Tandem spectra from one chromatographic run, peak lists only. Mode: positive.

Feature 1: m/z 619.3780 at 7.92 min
[157.098,48%];
[157.106,32%];
[159.116,35%];
[160.086,38%];
[167.106,40%];
[169.100,29%];
[171.119,28%];
[181.122,39%];
[185.135,29%];
[195.117,32%];
[197.132,71%];
[209.133,37%];
[211.149,47%];
[215.144,43%];
[221.156,27%];
[225.160,31%];
[233.154,100%];
[255.175,80%]

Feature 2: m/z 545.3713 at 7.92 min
[410.382,4%];
[446.356,100%];
[447.361,29%];
[448.355,26%];
[449.360,7%];
[486.389,61%];
[487.393,20%];
[488.389,20%]

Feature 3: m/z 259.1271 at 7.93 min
[157.100,43%];
[157.108,12%];
[179.096,6%];
[185.098,11%];
[197.133,8%];
[199.142,19%];
[199.155,12%];
[201.120,13%];
[213.165,100%];
[214.166,26%];
[219.055,7%];
[219.985,7%];
[223.136,7%];
[223.164,6%];
[241.158,89%];
[241.175,19%];
[242.159,10%];
[245.224,6%]

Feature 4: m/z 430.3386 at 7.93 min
[310.315,10%];
[311.295,100%];
[312.298,16%]

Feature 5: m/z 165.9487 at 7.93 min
[149.988,48%];
[155.977,100%]

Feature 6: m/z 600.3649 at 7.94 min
[215.128,52%];
[311.295,100%];
[312.299,15%]

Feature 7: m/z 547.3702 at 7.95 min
[260.267,4%];
[291.130,6%];
[341.239,6%];
[360.066,6%];
[401.243,5%];
[406.789,4%];
[419.105,8%];
[446.365,21%];
[447.358,70%];
[448.357,100%];
[449.346,12%];
[449.382,15%];
[461.249,6%];
[487.395,56%];
[488.377,22%];
[488.400,26%];
[489.374,8%];
[489.399,6%]

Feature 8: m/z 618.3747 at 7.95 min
[159.117,42%];
[161.095,28%];
[167.106,34%];
[171.110,26%];
[175.111,27%];
[181.123,42%];
[183.120,31%];
[187.148,29%];
[191.142,36%];
[195.118,37%];
[195.143,33%];
[197.131,56%];
[203.143,29%];
[221.153,48%];
[223.150,37%];
[233.153,33%];
[247.149,31%];
[255.175,100%]

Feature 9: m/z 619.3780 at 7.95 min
[157.103,46%];
[159.116,38%];
[167.107,30%];
[171.113,32%];
[171.123,41%];
[181.125,50%];
[209.128,48%];
[210.137,41%];
[221.134,33%];
[221.157,53%];
[225.167,36%];
[233.145,32%];
[233.157,100%];
[249.164,52%];
[251.182,36%];
[255.173,43%];
[277.198,41%];
[289.191,30%]

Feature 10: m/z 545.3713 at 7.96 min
[446.357,100%];
[447.358,30%];
[447.392,5%];
[448.356,38%];
[449.350,4%];
[486.392,68%];
[487.394,20%];
[488.386,16%];
[488.403,5%];
[489.393,5%]

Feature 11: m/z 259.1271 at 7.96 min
[153.059,60%];
[157.108,44%];
[178.967,94%];
[180.958,45%];
[184.008,40%];
[197.100,38%];
[199.106,100%];
[213.168,45%];
[217.906,50%];
[218.165,39%];
[219.057,82%];
[219.143,52%];
[219.992,74%];
[220.117,43%];
[220.921,67%];
[231.172,51%];
[241.191,40%];
[247.112,58%]

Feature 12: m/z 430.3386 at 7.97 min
[311.295,100%];
[312.298,16%]

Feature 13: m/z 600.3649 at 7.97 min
[159.122,9%];
[160.096,13%];
[171.115,8%];
[171.123,8%];
[201.136,13%];
[212.151,10%];
[213.137,11%];
[215.130,84%];
[221.151,13%];
[223.147,8%];
[290.285,8%];
[311.283,48%];
[311.298,100%];
[312.301,8%];
[375.194,8%];
[453.341,15%];
[490.839,8%];
[509.233,9%]

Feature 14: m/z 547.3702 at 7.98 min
[324.332,20%];
[380.284,18%];
[381.291,11%];
[411.375,17%];
[432.356,10%];
[446.353,13%];
[447.361,100%];
[448.346,50%];
[448.365,43%];
[449.354,24%];
[449.374,9%];
[467.183,14%];
[486.362,9%];
[487.391,20%];
[488.358,9%];
[488.387,45%];
[488.405,16%];
[489.385,20%]

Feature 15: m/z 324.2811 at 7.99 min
[243.885,100%];
[243.895,30%];
[245.883,45%];
[285.100,29%];
[285.168,56%]

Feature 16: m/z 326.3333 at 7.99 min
[215.895,11%];
[229.107,12%];
[243.884,100%];
[244.883,12%];
[245.872,11%];
[245.883,42%];
[285.104,41%];
[285.165,59%];
[326.333,59%]

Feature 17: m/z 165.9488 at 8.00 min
[165.040,1%];
[165.068,5%];
[165.077,4%];
[165.088,1%];
[165.128,1%];
[165.140,1%];
[165.982,100%];
[166.040,1%];
[166.080,4%];
[166.091,1%];
[166.121,1%];
[166.128,1%];
[166.142,1%];
[166.168,1%]

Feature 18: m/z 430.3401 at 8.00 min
[311.294,100%];
[312.298,20%];
[324.325,4%];
[325.332,8%];
[326.334,30%]

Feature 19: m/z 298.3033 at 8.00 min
[298.347,100%]

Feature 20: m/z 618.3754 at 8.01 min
[157.104,49%];
[159.122,62%];
[171.122,44%];
[181.125,51%];
[191.148,44%];
[196.122,38%];
[209.131,34%];
[210.147,42%];
[223.142,34%];
[225.154,46%];
[233.159,52%];
[255.180,100%];
[258.133,34%];
[270.143,37%];
[317.183,39%];
[335.248,65%];
[356.017,50%];
[450.906,50%]

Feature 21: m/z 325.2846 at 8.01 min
[229.105,18%];
[243.884,23%];
[245.880,9%];
[284.168,7%];
[285.102,6%];
[285.167,100%];
[286.172,12%]

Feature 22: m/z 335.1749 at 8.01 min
[163.145,15%];
[244.090,14%];
[252.860,18%];
[257.104,24%];
[257.120,31%];
[270.115,16%];
[275.274,12%];
[276.214,13%];
[293.078,23%];
[293.094,18%];
[294.227,22%];
[294.777,21%];
[295.228,20%];
[298.134,25%];
[304.107,17%];
[317.252,23%];
[321.310,12%];
[335.174,100%]

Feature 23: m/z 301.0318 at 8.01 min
[171.006,5%];
[175.005,6%];
[217.967,6%];
[218.972,6%];
[242.162,9%];
[245.081,13%];
[245.099,14%];
[259.166,5%];
[260.954,5%];
[272.114,5%];
[272.128,13%];
[273.093,100%];
[277.122,5%];
[285.309,4%]

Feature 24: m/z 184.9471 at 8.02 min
[150.830,56%];
[158.142,56%];
[166.092,77%];
[166.124,42%];
[167.047,44%];
[170.121,42%];
[175.112,100%]

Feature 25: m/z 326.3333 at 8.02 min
[229.104,12%];
[243.884,20%];
[245.880,9%];
[254.250,5%];
[285.104,6%];
[285.167,100%];
[286.171,12%];
[326.334,5%]

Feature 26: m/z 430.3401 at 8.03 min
[311.295,100%];
[312.299,19%];
[326.331,7%]

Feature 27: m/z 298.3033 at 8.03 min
[215.885,100%];
[217.963,64%];
[255.173,64%];
[258.247,57%]

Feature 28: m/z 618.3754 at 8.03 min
[157.103,95%];
[159.111,56%];
[167.106,57%];
[171.117,60%];
[175.147,100%];
[181.124,59%];
[195.128,64%];
[198.136,45%];
[199.145,74%];
[203.140,57%];
[207.141,69%];
[221.125,53%];
[225.147,66%];
[233.155,50%];
[299.697,51%];
[309.325,53%];
[329.224,53%];
[465.257,45%]

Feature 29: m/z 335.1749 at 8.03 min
[157.127,45%];
[163.151,98%];
[177.060,81%];
[187.007,69%];
[213.158,51%];
[245.223,63%];
[254.244,45%];
[255.833,61%];
[255.957,100%];
[257.110,71%];
[265.136,44%];
[277.092,45%];
[295.145,63%];
[297.110,80%];
[297.183,95%];
[298.126,45%];
[309.303,62%];
[335.172,76%]

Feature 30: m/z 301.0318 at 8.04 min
[179.151,17%];
[209.188,17%];
[214.124,17%];
[217.885,24%];
[219.908,24%];
[219.982,17%];
[219.999,40%];
[222.034,16%];
[233.137,29%];
[233.151,15%];
[245.081,17%];
[247.050,14%];
[257.226,17%];
[261.171,100%];
[262.183,23%];
[273.092,87%];
[281.160,16%];
[287.245,17%]

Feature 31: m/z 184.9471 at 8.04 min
[149.988,54%];
[155.088,62%];
[158.099,67%];
[166.127,80%];
[168.098,59%];
[170.107,62%];
[171.029,100%];
[173.077,59%]

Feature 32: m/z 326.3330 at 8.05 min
[155.035,5%];
[229.105,8%];
[243.885,52%];
[245.881,14%];
[285.102,10%];
[285.168,100%];
[286.173,17%]

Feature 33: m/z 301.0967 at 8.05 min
[175.150,14%];
[188.030,14%];
[193.938,17%];
[194.928,14%];
[209.043,15%];
[219.118,25%];
[219.131,16%];
[223.181,17%];
[235.911,22%];
[261.155,26%];
[261.173,100%];
[262.139,18%];
[262.177,23%];
[262.990,14%];
[263.161,16%];
[282.282,19%];
[296.107,14%]

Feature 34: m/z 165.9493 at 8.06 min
[155.974,100%]

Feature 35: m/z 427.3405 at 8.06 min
[309.279,18%];
[311.295,97%];
[312.297,7%];
[324.326,100%];
[325.332,16%]

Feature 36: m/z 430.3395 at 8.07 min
[311.295,100%];
[312.299,18%]

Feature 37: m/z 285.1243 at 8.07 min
[155.033,30%];
[173.097,21%];
[189.858,21%];
[202.003,23%];
[202.988,27%];
[204.984,43%];
[215.890,38%];
[227.006,26%];
[240.236,22%];
[243.140,25%];
[243.882,100%];
[244.011,25%];
[244.882,29%];
[245.885,45%];
[246.069,24%];
[247.181,44%];
[250.006,24%];
[260.746,21%]

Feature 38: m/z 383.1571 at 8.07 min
[165.090,28%];
[173.133,17%];
[185.131,9%];
[191.146,8%];
[203.142,17%];
[221.147,11%];
[221.160,21%];
[222.158,14%];
[263.188,9%];
[300.875,18%];
[324.330,100%];
[325.323,12%];
[327.153,19%];
[345.208,11%];
[347.224,9%];
[367.293,10%];
[368.368,11%];
[368.388,77%]

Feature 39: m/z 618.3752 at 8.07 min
[157.100,64%];
[159.115,79%];
[175.150,45%];
[181.126,100%];
[183.118,49%];
[187.151,35%];
[195.116,35%];
[197.135,36%];
[199.149,32%];
[209.124,32%];
[221.131,45%];
[221.154,40%];
[233.147,49%];
[233.160,43%];
[235.147,40%];
[241.200,38%];
[255.176,35%];
[271.203,33%]

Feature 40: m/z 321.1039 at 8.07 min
[153.968,15%];
[189.128,16%];
[196.867,21%];
[200.860,17%];
[232.995,16%];
[239.886,37%];
[240.839,30%];
[241.888,100%];
[242.883,18%];
[261.173,19%];
[279.102,34%];
[280.045,29%];
[280.099,27%];
[281.051,26%];
[283.226,32%];
[284.171,16%];
[289.128,22%];
[307.262,16%]

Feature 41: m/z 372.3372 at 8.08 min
[235.151,7%];
[255.226,14%];
[255.238,14%];
[256.238,14%];
[268.265,61%];
[269.265,9%];
[283.260,10%];
[298.231,7%];
[306.305,7%];
[311.732,7%];
[324.359,12%];
[331.189,10%];
[336.359,10%];
[336.372,11%];
[354.376,100%];
[355.380,7%];
[357.069,7%];
[372.341,9%]

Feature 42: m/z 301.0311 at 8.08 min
[181.054,69%];
[198.185,71%];
[213.050,97%];
[217.882,63%];
[238.016,65%];
[238.132,71%];
[253.197,52%];
[261.175,69%];
[261.977,63%];
[262.210,69%];
[272.180,100%]

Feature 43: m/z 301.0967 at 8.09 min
[150.105,65%];
[151.119,33%];
[191.093,36%];
[195.117,31%];
[229.088,37%];
[239.008,35%];
[240.234,35%];
[243.152,33%];
[259.061,53%];
[260.161,56%];
[261.177,100%];
[261.256,51%];
[263.192,64%];
[272.310,36%];
[282.285,37%];
[283.296,36%];
[284.262,33%];
[285.206,39%]

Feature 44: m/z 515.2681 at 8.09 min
[173.016,69%];
[261.215,87%];
[261.224,85%];
[272.121,42%];
[323.283,62%];
[335.249,76%];
[340.663,46%];
[343.221,100%];
[344.345,49%];
[351.132,58%];
[363.170,57%];
[363.185,93%];
[392.154,49%];
[396.138,93%];
[419.220,55%];
[487.283,42%];
[498.406,83%];
[501.386,89%]

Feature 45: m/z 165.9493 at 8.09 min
[165.070,5%];
[165.129,2%];
[165.163,1%];
[165.983,100%];
[166.040,1%];
[166.073,1%];
[166.079,2%];
[166.088,1%];
[166.126,2%]

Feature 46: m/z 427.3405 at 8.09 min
[309.279,15%];
[311.295,100%];
[312.295,7%];
[324.328,35%];
[325.329,6%]

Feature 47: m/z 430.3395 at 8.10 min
[311.295,100%];
[312.298,18%]

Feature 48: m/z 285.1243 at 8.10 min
[156.983,18%];
[157.104,20%];
[184.166,20%];
[200.901,31%];
[205.130,23%];
[219.088,20%];
[229.193,20%];
[240.235,59%];
[243.139,48%];
[243.875,68%];
[243.887,100%];
[244.003,32%];
[245.885,22%];
[267.201,19%];
[269.182,22%];
[269.209,20%];
[285.122,20%]

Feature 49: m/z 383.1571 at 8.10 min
[221.155,7%];
[268.300,6%];
[300.869,5%];
[300.878,14%];
[301.073,7%];
[324.321,29%];
[324.336,38%];
[325.325,10%];
[334.772,5%];
[341.215,5%];
[343.134,8%];
[343.149,24%];
[345.138,6%];
[350.382,11%];
[366.372,13%];
[366.390,11%];
[368.391,100%];
[369.384,8%]

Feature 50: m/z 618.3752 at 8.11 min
[157.100,75%];
[159.119,28%];
[169.097,33%];
[171.118,71%];
[175.115,27%];
[175.151,28%];
[181.121,29%];
[197.133,67%];
[209.131,36%];
[211.146,39%];
[225.149,34%];
[233.154,78%];
[251.175,33%];
[255.174,100%];
[263.178,28%];
[286.192,30%];
[289.196,31%];
[299.209,28%]

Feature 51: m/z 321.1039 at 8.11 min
[156.136,21%];
[197.086,26%];
[213.899,39%];
[240.886,74%];
[241.881,100%];
[241.890,60%];
[241.900,30%];
[242.871,21%];
[279.058,38%];
[279.090,32%];
[279.201,28%];
[280.074,29%];
[282.057,27%];
[283.221,38%];
[291.109,29%];
[305.192,34%];
[307.264,34%];
[307.278,22%]

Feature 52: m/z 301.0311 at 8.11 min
[159.107,88%];
[208.003,57%];
[215.177,65%];
[216.132,55%];
[221.960,98%];
[222.846,63%];
[239.182,62%];
[250.997,63%];
[261.174,100%];
[262.264,100%];
[264.212,73%];
[267.209,80%];
[268.264,55%];
[275.061,90%]

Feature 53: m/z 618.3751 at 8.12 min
[157.101,94%];
[159.112,53%];
[171.114,52%];
[181.124,54%];
[183.119,64%];
[185.128,47%];
[186.136,38%];
[197.131,56%];
[209.134,60%];
[221.134,66%];
[223.148,83%];
[224.161,37%];
[225.163,39%];
[233.151,100%];
[247.149,41%];
[255.171,70%];
[255.184,39%];
[299.202,38%]

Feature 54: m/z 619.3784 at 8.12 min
[157.100,88%];
[159.115,40%];
[173.136,80%];
[175.150,34%];
[181.122,40%];
[183.114,37%];
[197.127,63%];
[197.137,43%];
[199.149,40%];
[209.130,35%];
[211.146,92%];
[221.139,37%];
[223.142,41%];
[225.168,34%];
[233.154,100%];
[249.167,39%];
[255.174,91%];
[291.182,36%]

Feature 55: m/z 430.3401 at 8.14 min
[311.294,100%];
[312.297,18%]

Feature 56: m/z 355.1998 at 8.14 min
[187.972,30%];
[214.094,28%];
[254.867,100%];
[256.893,27%];
[259.167,38%];
[260.956,24%];
[272.886,41%];
[273.022,25%];
[273.879,27%];
[295.897,49%];
[313.913,54%];
[314.346,45%];
[315.097,46%];
[316.231,31%];
[318.118,24%];
[318.236,22%];
[340.358,61%];
[355.202,27%]

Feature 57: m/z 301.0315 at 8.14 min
[150.063,22%];
[159.118,28%];
[215.010,26%];
[217.147,26%];
[217.886,34%];
[221.981,23%];
[230.112,23%];
[237.117,29%];
[258.246,34%];
[260.183,25%];
[260.958,34%];
[261.178,28%];
[262.198,23%];
[262.226,28%];
[265.202,23%];
[283.217,52%];
[283.290,100%];
[285.225,32%]

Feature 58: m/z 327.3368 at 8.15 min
[217.885,13%];
[243.885,19%];
[244.889,28%];
[245.879,100%];
[285.105,24%];
[312.227,15%];
[312.244,21%]

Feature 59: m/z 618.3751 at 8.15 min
[157.100,50%];
[159.119,30%];
[160.086,29%];
[167.107,39%];
[171.120,53%];
[181.122,30%];
[183.116,34%];
[195.114,31%];
[197.133,100%];
[199.146,38%];
[209.127,41%];
[213.163,31%];
[215.143,36%];
[221.156,40%];
[233.146,35%];
[233.159,46%];
[234.163,31%];
[255.179,78%]

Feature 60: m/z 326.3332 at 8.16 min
[186.226,7%];
[243.884,100%];
[244.887,17%];
[245.880,50%];
[285.100,17%];
[285.171,17%]

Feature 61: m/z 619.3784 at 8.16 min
[157.101,100%];
[159.119,35%];
[167.110,36%];
[169.100,31%];
[171.120,32%];
[181.123,45%];
[195.121,34%];
[197.131,34%];
[199.147,33%];
[208.121,28%];
[215.143,31%];
[221.126,37%];
[223.146,66%];
[225.157,33%];
[233.150,61%];
[246.165,28%];
[249.166,31%];
[255.176,88%]

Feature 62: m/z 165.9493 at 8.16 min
[149.990,94%];
[154.071,86%];
[161.046,67%];
[162.811,100%]

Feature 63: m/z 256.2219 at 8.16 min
[172.077,100%];
[174.982,31%];
[175.997,36%];
[176.959,22%];
[189.129,24%];
[198.238,23%];
[210.865,35%];
[211.032,24%];
[214.011,28%];
[215.885,59%];
[216.897,41%];
[217.057,35%];
[217.104,22%];
[217.878,29%];
[240.236,39%];
[241.283,26%];
[247.002,21%]

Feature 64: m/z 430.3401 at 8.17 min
[311.296,100%];
[312.297,19%]

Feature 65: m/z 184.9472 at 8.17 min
[158.076,30%];
[160.080,52%];
[165.095,38%];
[166.127,41%];
[177.949,100%]

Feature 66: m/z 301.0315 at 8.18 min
[166.127,60%];
[171.117,83%];
[175.146,64%];
[203.897,74%];
[221.940,68%];
[225.107,62%];
[227.137,55%];
[233.157,92%];
[259.163,100%];
[261.196,74%];
[286.208,62%];
[286.220,77%]

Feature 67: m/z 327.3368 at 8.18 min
[243.884,28%];
[244.887,35%];
[245.881,100%];
[247.876,14%];
[285.104,35%];
[312.235,39%]

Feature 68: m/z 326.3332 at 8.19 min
[215.894,10%];
[243.885,100%];
[244.887,14%];
[245.881,42%];
[285.101,28%];
[285.170,13%];
[312.237,16%]

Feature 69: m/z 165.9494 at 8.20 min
[150.049,100%]

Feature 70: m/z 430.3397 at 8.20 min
[311.295,100%];
[312.298,18%]

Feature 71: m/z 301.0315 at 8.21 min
[182.118,23%];
[191.115,42%];
[208.129,42%];
[219.005,23%];
[219.999,22%];
[239.095,29%];
[242.087,21%];
[242.916,26%];
[255.203,26%];
[259.180,28%];
[260.895,27%];
[261.119,49%];
[263.082,19%];
[274.229,24%];
[283.208,28%];
[284.240,100%]

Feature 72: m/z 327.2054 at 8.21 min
[215.893,29%];
[217.889,25%];
[243.881,37%];
[243.894,21%];
[244.884,21%];
[245.881,100%];
[247.878,22%];
[285.102,44%];
[285.168,27%]

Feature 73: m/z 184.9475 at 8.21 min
[155.091,100%];
[160.074,71%];
[160.109,65%];
[166.121,65%];
[173.084,97%];
[181.137,68%]

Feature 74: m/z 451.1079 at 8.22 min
[171.126,13%];
[211.149,11%];
[252.098,8%];
[294.203,10%];
[307.191,9%];
[323.213,13%];
[327.178,8%];
[334.253,9%];
[358.317,11%];
[371.167,100%];
[371.192,9%];
[372.163,9%];
[385.282,9%];
[409.143,13%];
[410.290,9%];
[413.252,13%];
[413.274,27%];
[443.982,9%]

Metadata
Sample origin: Zostera marina
This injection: method: UPLC-QTOF DDA MS/MS, 1 uL injection; material: leaf; extract: whole leaf, methanol ASE
Title: Zostera 171106 CDWpeak 150-1200mz
Repository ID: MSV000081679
